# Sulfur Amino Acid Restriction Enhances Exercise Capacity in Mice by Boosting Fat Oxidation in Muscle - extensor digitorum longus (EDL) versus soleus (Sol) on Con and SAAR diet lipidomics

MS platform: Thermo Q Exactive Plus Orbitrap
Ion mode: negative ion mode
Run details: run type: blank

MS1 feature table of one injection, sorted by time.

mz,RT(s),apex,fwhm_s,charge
343.140,587,1.2e4,37,-
566.895,587,1.1e4,27,-
343.827,587,1.0e4,15,-
383.168,587,9.3e3,13,-
740.617,589,2.3e4,12,-
238.870,589,2.1e4,134,-
444.910,589,1.7e4,128,-
736.016,589,1.5e4,6,-
488.151,589,1.2e4,19,-
307.158,589,1.1e4,65,-
399.275,589,9.9e3,7,-
323.005,590,1.9e4,109,-
220.936,590,1.6e4,110,-
297.171,590,1.6e4,29,-
257.952,590,1.4e4,28,-
301.817,590,1.4e4,31,-
201.905,590,1.2e4,59,-
335.797,590,1.2e4,86,-
333.229,592,3.6e4,9,-
351.291,592,3.0e4,19,-
413.155,592,2.6e4,161,-
234.872,592,2.1e4,142,-
471.333,592,1.6e4,20,-
705.962,592,1.3e4,13,-
313.838,592,1.2e4,22,-
219.950,592,1.1e4,10,-
401.218,592,1.0e4,26,-
857.569,593,4.7e4,13,1
204.904,593,2.2e4,92,-
397.332,593,2.1e4,23,-
290.030,593,1.9e4,154,-
263.889,593,1.6e4,19,-
242.873,593,1.2e4,98,-
263.940,593,1.2e4,34,-
440.884,593,1.2e4,13,-
581.104,594,2.8e4,9,-
613.396,594,1.7e4,10,-
316.880,594,1.5e4,118,-
202.903,594,1.4e4,85,-
299.114,594,1.3e4,32,-
251.148,594,9.3e3,12,-
383.317,596,4.0e4,11,-
706.959,596,2.2e4,103,-
548.162,596,1.9e4,52,-
269.103,596,1.4e4,60,-
692.961,596,1.3e4,91,-
255.694,596,1.2e4,10,-
240.871,597,3.1e4,141,-
248.080,597,1.9e4,71,-
357.853,597,1.3e4,66,-
269.176,597,1.1e4,13,-
409.369,599,2.9e4,13,-
339.869,599,2.2e4,34,-
292.892,599,2.1e4,158,-
357.192,599,2.0e4,126,-
503.230,599,1.9e4,59,-
681.980,599,1.8e4,100,-
301.130,599,1.6e4,23,-
455.166,599,1.4e4,10,-
797.572,600,4.3e4,10,-
755.652,600,4.2e4,11,-
358.946,600,3.9e4,146,-
703.022,600,3.2e4,96,-
469.029,600,3.1e4,229,-
403.264,600,2.7e4,17,-
362.982,600,2.1e4,137,-
523.437,600,1.2e4,13,-
769.667,602,5.7e4,10,-
945.791,602,4.6e4,8,-
798.575,602,4.1e4,11,-
689.966,602,3.2e4,104,-
336.899,602,2.8e4,131,-
719.345,602,2.8e4,39,-
405.264,603,3.5e4,13,-
485.348,603,3.1e4,10,-
499.364,603,3.1e4,11,-
822.603,604,5.2e4,13,-
845.662,604,3.0e4,15,-
479.410,604,2.7e4,14,-
345.156,604,1.9e4,35,-
802.635,606,3.2e4,15,-
827.547,606,3.1e4,10,-
851.500,606,2.7e4,13,-
866.448,606,2.3e4,13,-
819.583,607,3.2e4,13,-
325.275,607,2.3e4,53,-
270.252,607,2.3e4,44,-
767.565,607,2.0e4,11,-
505.115,607,1.4e4,14,-
814.637,609,2.9e4,11,-
286.000,609,2.5e4,11,-
336.910,609,1.8e4,223,-
777.624,610,5.6e4,11,-
525.452,610,5.1e4,21,-
829.629,610,4.8e4,10,-
738.227,610,4.5e4,8,-
824.468,610,2.7e4,10,-
240.969,610,1.9e4,11,-
244.976,610,1.7e4,20,-
748.617,611,4.7e4,13,-
818.586,611,4.5e4,18,-
273.098,613,5.1e4,7,-
805.610,613,4.9e4,18,-
865.447,613,4.2e4,13,-
211.097,613,3.3e4,6,-
495.441,613,3.3e4,11,-
355.176,613,1.7e4,21,-
245.984,613,1.6e4,21,-
293.139,613,1.5e4,8,-
231.087,614,5.0e4,197,-
799.528,614,4.7e4,20,1
641.427,616,3.9e4,16,-
357.192,616,3.4e4,31,-
223.020,616,3.4e4,17,-
271.192,616,2.9e4,119,-
271.155,616,2.3e4,17,-
293.029,617,2.6e4,131,-
327.291,617,2.4e4,10,-
411.348,617,2.2e4,16,-
421.368,617,2.1e4,14,-
265.947,617,2.1e4,24,-
239.060,617,1.8e4,14,-
234.872,618,2.1e4,43,-
741.620,620,2.4e4,10,-
301.145,620,2.3e4,176,-
459.361,620,1.9e4,6,-
578.260,620,1.8e4,9,-
281.139,620,1.7e4,7,-
776.581,621,5.7e4,10,1
749.561,621,5.0e4,13,1
323.221,621,4.9e4,14,-
493.426,621,4.4e4,16,-
758.977,621,4.1e4,11,-
283.155,621,2.8e4,40,-
567.297,621,2.5e4,119,-
327.218,621,2.1e4,72,-
316.833,621,1.8e4,33,-
238.913,621,1.8e4,34,-
479.255,621,1.5e4,16,-
385.187,621,1.3e4,10,-
359.877,623,2.6e4,36,-
401.302,623,2.1e4,93,-
343.212,623,1.3e4,13,-
858.573,624,4.2e4,9,-
341.966,624,3.4e4,57,-
397.332,624,3.2e4,14,-
490.302,624,3.0e4,79,-
319.771,624,2.5e4,34,-
492.319,624,2.4e4,17,-
249.978,624,2.2e4,73,-
704.963,624,1.8e4,27,-
333.156,624,1.8e4,33,-
209.118,624,1.4e4,13,-
200.950,624,1.3e4,29,-
387.166,624,1.3e4,9,-
478.216,624,1.3e4,9,-
551.338,626,5.7e4,17,1
439.416,626,2.1e4,7,-
353.216,626,1.7e4,37,-
459.327,626,1.7e4,22,-
491.317,627,4.1e4,30,-
655.443,627,3.6e4,9,-
255.160,627,1.9e4,41,-
297.134,627,1.8e4,23,-
255.953,627,1.7e4,93,-
490.347,627,1.7e4,11,-
553.911,628,1.4e4,20,-
344.986,628,1.2e4,14,-
361.236,630,4.0e4,14,-
749.597,630,3.4e4,10,-
367.285,630,2.5e4,57,-
308.260,630,2.2e4,7,-
444.909,630,2.1e4,107,-
873.602,630,2.1e4,7,-
357.853,630,1.5e4,17,-
527.255,630,1.5e4,10,-
235.134,630,1.4e4,19,-
357.880,631,3.8e4,47,-
311.150,631,2.8e4,37,-
433.332,631,2.6e4,9,-
331.176,631,1.7e4,19,-
201.904,631,1.6e4,19,-
314.946,631,1.6e4,10,-
343.140,631,1.5e4,19,-
240.970,631,1.5e4,9,-
609.510,631,1.3e4,16,-
425.364,633,4.3e4,9,-
224.028,633,2.9e4,13,-
729.179,633,2.3e4,7,-
225.186,633,1.8e4,30,-
681.980,633,1.7e4,22,-
341.306,633,1.6e4,16,-
646.954,633,1.5e4,41,-
793.584,633,1.3e4,13,-
339.233,634,4.5e4,11,-
297.047,634,4.3e4,11,-
403.264,634,3.7e4,20,-
323.189,634,1.9e4,48,-
202.903,634,1.9e4,11,-
257.688,634,1.7e4,69,-
